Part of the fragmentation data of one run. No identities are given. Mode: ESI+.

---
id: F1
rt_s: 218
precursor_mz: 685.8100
masses: [132.1036, 189.1213, 190.1265, 197.1298, 286.1753, 287.1783, 302.1651, 373.2361, 401.2358, 449.2253, 498.2846, 522.2983, 592.8926, 683.3465]
heights: [154, 195, 112, 205, 999, 134, 202, 134, 563, 137, 115, 156, 121, 118]

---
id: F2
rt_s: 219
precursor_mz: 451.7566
masses: [86.0971, 118.0892, 120.0826, 173.1296, 174.1301, 185.1051, 201.1249, 237.1345, 254.1610, 302.1683, 351.6957, 373.2379, 384.2018, 401.2314]
heights: [114, 77, 117, 999, 179, 72, 158, 96, 254, 66, 155, 67, 81, 146]

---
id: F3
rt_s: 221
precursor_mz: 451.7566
masses: [86.0997, 173.1285, 174.1344, 201.1243, 237.1335, 254.1597, 279.1609, 302.1704, 351.6971, 352.1981, 373.2320, 384.2024, 401.2288, 449.2342]
heights: [92, 999, 82, 223, 145, 270, 100, 134, 139, 124, 135, 104, 173, 77]

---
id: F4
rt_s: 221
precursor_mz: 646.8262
masses: [120.0817, 158.1021, 186.0901, 203.1207, 204.1280, 231.1182, 288.1456, 343.1758, 473.2903, 527.2452, 543.8278, 629.3265, 632.3347, 646.8307]
heights: [133, 215, 150, 999, 114, 371, 98, 91, 97, 101, 126, 120, 96, 294]

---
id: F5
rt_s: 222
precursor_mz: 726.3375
masses: [129.1053, 185.1640, 187.1082, 213.1565, 226.1217, 240.1389, 244.1238, 288.1491, 294.1805, 629.3401, 713.9016, 723.0247, 723.3639, 726.3400]
heights: [149, 130, 126, 99, 65, 53, 61, 57, 67, 52, 49, 59, 93, 999]

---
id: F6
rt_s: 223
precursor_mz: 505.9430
masses: [129.1035, 155.0822, 156.0102, 174.0577, 187.1060, 213.0813, 233.1613, 244.1633, 247.1263, 254.0582, 254.0911, 416.7082, 460.2433, 501.8776]
heights: [110, 117, 110, 139, 861, 119, 136, 130, 113, 999, 123, 181, 108, 113]

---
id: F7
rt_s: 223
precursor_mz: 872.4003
masses: [231.1720, 415.2513, 502.2890, 555.2408, 670.2658, 741.3389, 769.3354, 797.8428, 798.3429, 798.8497, 806.8578, 807.3479, 811.3857, 872.3923]
heights: [196, 999, 241, 259, 303, 587, 547, 533, 476, 252, 204, 201, 226, 496]

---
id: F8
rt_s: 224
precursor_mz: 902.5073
masses: [183.0728, 203.1166, 234.1092, 366.1375, 454.2678, 639.3256, 678.8802, 703.0222, 797.8605, 843.3740, 843.8682, 865.7039, 899.4764, 902.5062]
heights: [16, 20, 18, 16, 16, 16, 16, 20, 16, 21, 20, 17, 17, 999]

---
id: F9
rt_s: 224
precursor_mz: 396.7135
masses: [102.0579, 110.0725, 120.0837, 156.1016, 175.1190, 201.1242, 207.1093, 225.1131, 249.1236, 269.1191, 277.1190, 288.2037, 305.1631, 325.1460]
heights: [116, 410, 618, 184, 119, 999, 134, 119, 219, 141, 121, 172, 155, 115]

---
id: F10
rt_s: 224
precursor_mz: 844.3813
masses: [211.1459, 258.1047, 368.1555, 369.1427, 386.1634, 412.1380, 415.2309, 416.2383, 430.1561, 459.2419, 510.1843, 543.2850, 826.3698, 844.3804]
heights: [233, 189, 212, 235, 272, 163, 999, 257, 381, 173, 198, 339, 173, 488]

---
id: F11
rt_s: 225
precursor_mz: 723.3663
masses: [185.1640, 186.1674, 201.1265, 213.1586, 215.1344, 300.1956, 629.3493, 629.8344, 652.3184, 652.9793, 711.3705, 717.3646, 717.6887, 723.3611]
heights: [999, 214, 152, 753, 112, 204, 128, 157, 154, 114, 121, 347, 108, 801]

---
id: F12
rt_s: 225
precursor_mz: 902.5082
masses: [263.1124, 449.2368, 454.2803, 496.7948, 595.3221, 601.3407, 608.9733, 757.0414, 779.3204, 803.4263, 823.9406, 852.6020, 899.4915, 902.5056]
heights: [8, 10, 16, 8, 8, 8, 7, 7, 7, 7, 8, 8, 9, 999]

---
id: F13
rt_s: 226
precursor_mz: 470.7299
masses: [110.0713, 120.0856, 229.1164, 240.1689, 245.1825, 311.1368, 388.6686, 397.6820, 406.1938, 421.1996, 447.2116, 455.7264, 456.2288, 470.7335]
heights: [139, 216, 182, 171, 230, 139, 166, 226, 148, 177, 194, 321, 241, 999]

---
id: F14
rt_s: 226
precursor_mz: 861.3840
masses: [229.1547, 244.1279, 274.0954, 316.2019, 539.1705, 728.3273, 738.4134, 768.8549, 845.5507, 850.2975, 850.6362, 857.3613, 859.4612, 861.3842]
heights: [12, 8, 10, 7, 8, 9, 8, 8, 9, 9, 7, 19, 8, 999]

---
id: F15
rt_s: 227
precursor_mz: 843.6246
masses: [166.0919, 229.1137, 229.1621, 263.1405, 366.6766, 415.2249, 631.2463, 661.8857, 784.5667, 795.3771, 815.3447, 840.4423, 841.3860, 843.6197]
heights: [66, 66, 78, 70, 80, 66, 65, 66, 66, 73, 102, 100, 68, 999]

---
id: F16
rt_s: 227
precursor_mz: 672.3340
masses: [120.0835, 129.0658, 129.1030, 136.0740, 159.0946, 183.1490, 184.1499, 205.0982, 211.1452, 215.1381, 251.1195, 258.1075, 318.1783, 415.2309]
heights: [407, 205, 223, 178, 160, 999, 204, 304, 678, 208, 203, 189, 488, 607]

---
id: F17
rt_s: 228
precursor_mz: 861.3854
masses: [284.2167, 682.5203, 843.1311, 843.6266, 843.8837, 847.6912, 853.1140, 853.3664, 854.8815, 856.8895, 857.0803, 858.0391, 858.3011, 861.3853]
heights: [19, 21, 18, 30, 27, 18, 36, 36, 18, 31, 17, 19, 21, 999]

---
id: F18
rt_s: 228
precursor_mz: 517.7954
masses: [102.0595, 120.0838, 129.1024, 173.1283, 201.0865, 201.1216, 219.0952, 234.1278, 312.1580, 334.1437, 370.2465, 473.2718, 499.3267, 500.3171]
heights: [388, 540, 181, 999, 879, 669, 187, 145, 255, 191, 167, 147, 231, 150]

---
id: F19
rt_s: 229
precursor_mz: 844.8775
masses: [843.1235, 843.3724, 844.8754]
heights: [557, 999, 81]

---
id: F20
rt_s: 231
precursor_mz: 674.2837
masses: [120.0828, 136.0774, 159.0908, 231.0940, 251.1237, 263.1376, 267.1319, 279.1185, 378.1624, 396.1724, 408.1579, 509.2021, 656.2685, 674.2824]
heights: [636, 583, 450, 318, 762, 445, 411, 840, 670, 441, 999, 467, 357, 692]

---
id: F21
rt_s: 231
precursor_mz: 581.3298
masses: [129.1041, 183.1510, 226.1180, 233.1485, 234.1556, 386.1739, 515.2248, 517.3394, 537.6240, 543.6392, 547.7814, 556.7876, 557.2797, 581.3312]
heights: [323, 91, 332, 304, 95, 112, 96, 99, 73, 103, 135, 88, 80, 999]

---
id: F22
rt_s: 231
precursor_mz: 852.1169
masses: [84.0486, 388.1100, 517.8091, 808.0013, 810.0087, 815.1305, 835.8504, 844.1337, 848.1323, 848.9670, 849.4404, 849.7912, 850.1005, 852.1274]
heights: [328, 263, 267, 748, 324, 307, 281, 417, 354, 335, 467, 450, 542, 999]

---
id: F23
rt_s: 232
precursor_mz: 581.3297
masses: [86.1010, 129.1046, 130.1077, 136.0743, 186.1280, 187.1503, 200.1366, 226.1202, 233.1489, 284.1225, 517.3361, 556.7789, 575.6490, 581.3256]
heights: [133, 301, 106, 120, 126, 160, 106, 280, 610, 117, 164, 105, 106, 999]

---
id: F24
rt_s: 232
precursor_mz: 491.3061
masses: [120.0810, 129.1085, 157.1088, 203.1422, 215.1006, 216.1113, 225.0994, 235.1235, 263.1329, 284.1216, 293.1613, 355.2814, 383.2728, 397.2143]
heights: [873, 503, 433, 655, 419, 410, 508, 451, 440, 999, 405, 534, 500, 428]

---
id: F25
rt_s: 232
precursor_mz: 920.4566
masses: [462.2197, 628.3355, 628.4089, 741.4008, 847.3158, 852.1052, 862.3141, 874.4142, 910.8718, 912.3942, 917.4114, 917.8965, 918.4361, 920.4579]
heights: [62, 285, 84, 76, 76, 70, 69, 69, 102, 66, 82, 107, 228, 999]

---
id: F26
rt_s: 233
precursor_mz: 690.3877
masses: [201.1250, 229.1160, 231.1676, 357.1769, 358.1724, 456.2419, 457.2669, 569.3271, 575.3200, 576.3350, 631.8562, 687.3701, 688.3802, 690.3892]
heights: [429, 489, 432, 999, 220, 811, 448, 669, 244, 228, 388, 370, 455, 589]

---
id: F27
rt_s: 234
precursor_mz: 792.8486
masses: [229.1535, 230.1583, 328.2177, 360.1002, 377.1921, 455.1808, 460.1559, 545.2221, 559.2364, 584.2169, 699.2350, 700.2462, 787.3795, 790.4479]
heights: [999, 78, 36, 43, 37, 55, 33, 33, 121, 47, 66, 37, 44, 32]

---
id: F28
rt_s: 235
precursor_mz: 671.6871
masses: [120.0826, 166.0893, 212.1423, 215.1392, 263.1375, 264.1415, 313.1544, 374.1653, 539.2537, 585.3163, 587.3132, 669.1005, 669.3168, 669.8314]
heights: [107, 94, 99, 139, 999, 215, 136, 89, 104, 116, 95, 108, 201, 101]

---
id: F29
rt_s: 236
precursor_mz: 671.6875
masses: [120.0835, 130.0902, 166.0868, 227.0990, 263.1376, 264.1409, 313.1552, 326.1656, 457.3304, 513.7752, 573.7873, 665.3768, 669.3261, 669.8490]
heights: [481, 127, 322, 229, 999, 121, 457, 142, 120, 156, 112, 153, 310, 192]

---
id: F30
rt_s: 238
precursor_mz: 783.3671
masses: [183.1490, 205.0949, 211.1459, 241.0847, 318.1734, 369.1397, 370.1442, 415.2316, 416.2341, 466.1914, 467.1916, 551.2771, 579.2700, 580.2726]
heights: [716, 124, 311, 128, 169, 999, 171, 958, 324, 679, 124, 292, 426, 216]

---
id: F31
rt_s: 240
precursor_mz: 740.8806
masses: [225.1006, 226.1025, 274.1132, 625.8087, 635.3424, 640.3197, 651.5529, 696.3585, 696.8618, 697.3665, 738.3088, 738.4111, 739.3648, 740.8769]
heights: [318, 149, 121, 141, 116, 112, 106, 125, 127, 136, 155, 158, 112, 999]

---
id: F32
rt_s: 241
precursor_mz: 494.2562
masses: [86.1010, 110.0742, 136.0777, 155.0829, 197.1061, 208.0718, 225.0975, 235.1199, 240.1718, 318.1440, 372.1639, 410.7062, 424.7054, 425.2063]
heights: [205, 332, 234, 169, 164, 180, 999, 165, 202, 156, 257, 194, 467, 244]

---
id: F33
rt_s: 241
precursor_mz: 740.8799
masses: [187.1097, 203.1371, 225.0977, 268.1707, 372.1660, 470.2990, 501.2022, 565.9540, 614.2843, 639.8192, 696.3580, 696.8580, 697.3564, 740.8799]
heights: [80, 54, 175, 50, 120, 74, 62, 44, 97, 62, 96, 99, 64, 999]

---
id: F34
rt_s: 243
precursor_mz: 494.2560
masses: [86.1011, 110.0751, 136.0764, 155.0826, 197.1039, 203.1392, 208.0727, 225.0984, 235.1195, 240.1704, 268.1645, 372.1646, 424.7034, 425.2003]
heights: [307, 389, 234, 453, 229, 197, 250, 999, 349, 388, 175, 357, 618, 159]

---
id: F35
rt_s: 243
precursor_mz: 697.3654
masses: [213.0958, 285.1318, 359.2314, 470.2532, 470.2918, 471.2942, 472.3124, 499.2684, 527.2507, 582.3113, 583.3451, 596.7943, 597.3083, 697.3636]
heights: [64, 115, 102, 70, 122, 62, 72, 62, 66, 82, 126, 77, 70, 999]

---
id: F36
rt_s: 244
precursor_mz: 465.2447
masses: [86.0996, 110.0745, 136.0764, 155.0833, 235.1183, 240.1685, 257.1386, 285.1334, 318.1434, 381.1870, 381.6890, 396.1671, 414.1761, 462.7197]
heights: [256, 984, 578, 345, 352, 283, 413, 350, 221, 999, 430, 234, 377, 295]

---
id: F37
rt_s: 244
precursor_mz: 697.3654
masses: [215.1360, 257.1391, 268.1616, 285.1336, 381.2497, 414.1856, 470.2971, 539.7557, 582.8036, 596.2927, 596.7997, 624.3142, 652.8414, 697.3627]
heights: [53, 69, 95, 121, 65, 67, 192, 80, 61, 182, 156, 58, 91, 999]

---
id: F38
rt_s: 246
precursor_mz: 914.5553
masses: [252.1356, 369.2105, 456.2476, 553.3004, 571.3082, 613.3847, 652.3574, 653.3713, 670.3755, 671.3803, 700.4298, 766.4540, 783.4719, 914.5551]
heights: [122, 347, 142, 173, 351, 305, 294, 180, 788, 412, 118, 118, 339, 999]

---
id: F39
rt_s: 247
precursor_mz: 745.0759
masses: [187.1095, 188.1103, 215.1348, 288.1570, 450.2544, 528.2684, 558.3028, 584.7493, 649.6962, 739.2216, 741.5266, 742.7511, 743.1650, 743.4138]
heights: [999, 152, 106, 119, 127, 110, 113, 102, 116, 131, 119, 194, 264, 146]

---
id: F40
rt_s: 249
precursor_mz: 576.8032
masses: [120.0827, 219.1505, 220.1538, 247.1430, 248.1438, 343.1552, 362.2124, 390.2211, 525.2690, 525.7861, 564.3043, 565.3271, 574.8096, 576.8048]
heights: [802, 999, 235, 640, 146, 251, 135, 153, 135, 142, 350, 185, 877, 140]

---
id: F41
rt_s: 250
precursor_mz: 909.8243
masses: [147.0794, 234.1082, 430.2224, 431.2317, 614.8361, 665.3595, 665.8733, 699.3777, 699.8820, 715.3611, 840.4599, 841.4658, 843.4632, 909.8189]
heights: [264, 999, 265, 150, 168, 423, 263, 286, 180, 208, 155, 162, 203, 345]

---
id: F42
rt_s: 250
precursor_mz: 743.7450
masses: [215.1382, 217.1161, 315.1827, 345.2116, 450.7552, 451.2509, 500.7718, 531.2872, 558.2965, 644.3616, 665.3638, 683.4111, 731.4117, 743.7448]
heights: [357, 999, 261, 332, 541, 322, 392, 303, 260, 251, 479, 259, 411, 402]

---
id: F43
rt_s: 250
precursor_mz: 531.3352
masses: [129.1049, 187.1443, 188.1463, 212.1029, 215.0980, 215.1407, 243.1045, 273.1580, 283.1749, 284.1946, 361.2359, 429.2422, 438.2479, 441.2915]
heights: [295, 999, 216, 129, 117, 301, 112, 133, 114, 177, 196, 130, 120, 125]

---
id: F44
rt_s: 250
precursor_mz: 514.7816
masses: [84.0496, 86.1022, 171.1126, 199.1812, 227.1740, 231.1721, 232.1730, 239.1731, 284.1966, 285.1995, 302.1633, 369.2877, 397.2791, 497.4485]
heights: [59, 159, 245, 157, 169, 203, 62, 174, 999, 116, 119, 52, 189, 51]

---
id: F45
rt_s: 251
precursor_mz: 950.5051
masses: [116.0723, 318.1461, 415.2324, 535.2859, 585.3118, 594.3135, 614.3332, 729.3934, 730.4172, 733.3677, 756.3101, 761.3961, 830.4204, 876.4579]
heights: [250, 157, 213, 137, 119, 120, 353, 999, 243, 125, 117, 200, 117, 195]

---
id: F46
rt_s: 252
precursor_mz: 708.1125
masses: [129.1081, 187.1426, 188.1502, 215.1372, 242.1461, 302.1665, 607.3878, 607.7191, 630.3906, 636.4094, 636.7380, 702.1058, 703.1094, 708.1126]
heights: [213, 999, 225, 905, 225, 300, 496, 445, 298, 309, 236, 297, 187, 575]

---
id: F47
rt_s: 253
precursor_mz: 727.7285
masses: [172.0699, 187.1455, 188.1462, 200.1397, 202.1361, 215.1378, 229.1224, 330.1656, 375.1823, 377.1452, 436.7787, 472.2854, 663.8032, 722.2917]
heights: [80, 999, 122, 94, 77, 246, 102, 197, 77, 85, 166, 78, 79, 77]

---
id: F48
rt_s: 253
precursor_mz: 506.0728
masses: [129.1034, 142.1248, 171.1134, 181.0979, 187.1438, 199.1769, 215.1345, 227.1720, 240.1316, 272.1580, 283.1817, 302.1652, 339.1615, 382.2377]
heights: [381, 164, 211, 185, 999, 192, 222, 273, 159, 181, 339, 187, 166, 167]

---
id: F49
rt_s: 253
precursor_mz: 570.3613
masses: [120.0829, 129.1062, 201.1228, 215.1398, 216.1417, 229.1200, 229.1556, 233.1635, 261.1597, 342.1989, 425.2724, 509.2815, 568.3812, 570.3633]
heights: [139, 154, 117, 999, 175, 103, 219, 212, 177, 96, 91, 89, 99, 84]

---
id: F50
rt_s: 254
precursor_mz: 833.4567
masses: [215.1387, 486.2525, 584.8204, 585.3218, 614.3488, 614.8378, 615.3442, 635.3408, 665.3640, 665.8702, 666.3678, 800.4282, 831.4743, 833.4592]
heights: [798, 315, 999, 912, 271, 347, 321, 216, 495, 441, 237, 420, 252, 235]

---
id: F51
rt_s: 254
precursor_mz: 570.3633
masses: [120.0842, 201.1213, 215.1399, 216.1446, 229.1214, 229.1549, 233.1686, 243.1508, 261.1593, 328.2228, 342.2031, 471.2562, 555.3507, 570.3584]
heights: [399, 202, 999, 185, 208, 853, 300, 255, 374, 187, 227, 184, 181, 187]

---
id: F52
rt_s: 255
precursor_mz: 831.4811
masses: [215.1391, 229.1537, 238.1215, 486.2567, 584.8184, 585.3218, 585.8228, 614.3510, 614.8329, 635.3494, 665.3640, 665.8613, 741.4598, 800.4290]
heights: [999, 238, 271, 233, 825, 416, 268, 403, 337, 235, 473, 237, 251, 481]

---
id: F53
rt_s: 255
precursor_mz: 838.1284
masses: [169.0981, 215.1397, 558.2966, 591.8306, 592.3250, 592.8281, 615.3412, 642.8494, 665.3649, 665.8680, 666.3654, 814.4397, 815.4374, 838.1219]
heights: [305, 999, 432, 619, 504, 237, 221, 254, 436, 400, 466, 351, 275, 288]

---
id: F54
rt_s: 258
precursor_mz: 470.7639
masses: [86.1021, 195.1125, 199.1783, 245.1885, 254.1645, 263.1385, 266.1585, 312.1523, 313.1646, 315.7097, 367.2392, 384.1962, 420.2381, 422.1934]
heights: [548, 360, 380, 285, 999, 303, 299, 535, 285, 341, 329, 394, 383, 371]

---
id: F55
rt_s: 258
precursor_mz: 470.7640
masses: [157.1078, 173.1296, 185.1022, 197.1314, 201.1228, 237.1370, 244.1573, 253.1915, 254.1613, 275.1395, 361.1573, 384.2010, 401.2304, 419.2506]
heights: [202, 622, 327, 628, 175, 402, 161, 201, 999, 175, 166, 296, 214, 290]

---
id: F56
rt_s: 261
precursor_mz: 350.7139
masses: [106.0684, 114.0395, 160.0438, 162.0380, 173.0690, 189.0691, 201.0675, 201.1228, 202.1261, 213.0629, 229.1160, 242.1520, 259.0743, 333.0862]
heights: [497, 451, 999, 93, 89, 100, 171, 801, 101, 71, 218, 90, 81, 138]

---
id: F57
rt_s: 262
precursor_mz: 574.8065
masses: [86.1001, 185.0931, 197.1270, 200.1432, 302.1754, 379.6681, 398.2476, 399.2331, 407.2237, 525.2733, 525.7780, 526.2740, 553.4469, 574.8041]
heights: [37, 23, 28, 51, 40, 25, 25, 39, 27, 121, 36, 24, 29, 999]

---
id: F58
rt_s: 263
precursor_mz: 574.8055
masses: [173.1309, 225.1237, 302.1725, 312.1488, 351.6980, 397.2439, 407.2238, 525.2720, 525.7734, 526.2734, 559.7924, 560.3057, 565.7958, 574.8045]
heights: [31, 18, 22, 29, 37, 61, 17, 136, 58, 31, 26, 17, 20, 999]

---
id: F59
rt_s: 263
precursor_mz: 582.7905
masses: [120.0816, 130.0516, 313.1691, 518.7556, 524.2673, 546.2950, 566.8030, 567.7823, 568.2861, 568.7825, 574.2692, 575.7807, 576.2924, 582.7883]
heights: [55, 47, 46, 45, 61, 49, 48, 140, 88, 55, 112, 67, 63, 999]

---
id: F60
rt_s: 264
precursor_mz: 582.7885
masses: [120.0815, 201.1220, 318.8502, 334.9103, 427.7801, 503.9059, 531.6041, 553.2754, 567.7737, 568.7866, 573.7862, 574.2693, 575.7848, 582.7872]
heights: [115, 133, 127, 154, 117, 130, 132, 183, 155, 154, 188, 208, 132, 999]

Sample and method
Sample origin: Homo sapiens
Acquired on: maXis
Study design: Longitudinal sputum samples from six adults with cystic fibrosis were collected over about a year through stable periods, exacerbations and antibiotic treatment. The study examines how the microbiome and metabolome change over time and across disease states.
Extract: ethyl acetate and methanol
Clinical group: cystic fibrosis
Method: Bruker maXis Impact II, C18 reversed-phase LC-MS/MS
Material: sputum
Study: Longitudinal CF Sputum Samples
Keywords: Cystic Fibrosis
MassIVE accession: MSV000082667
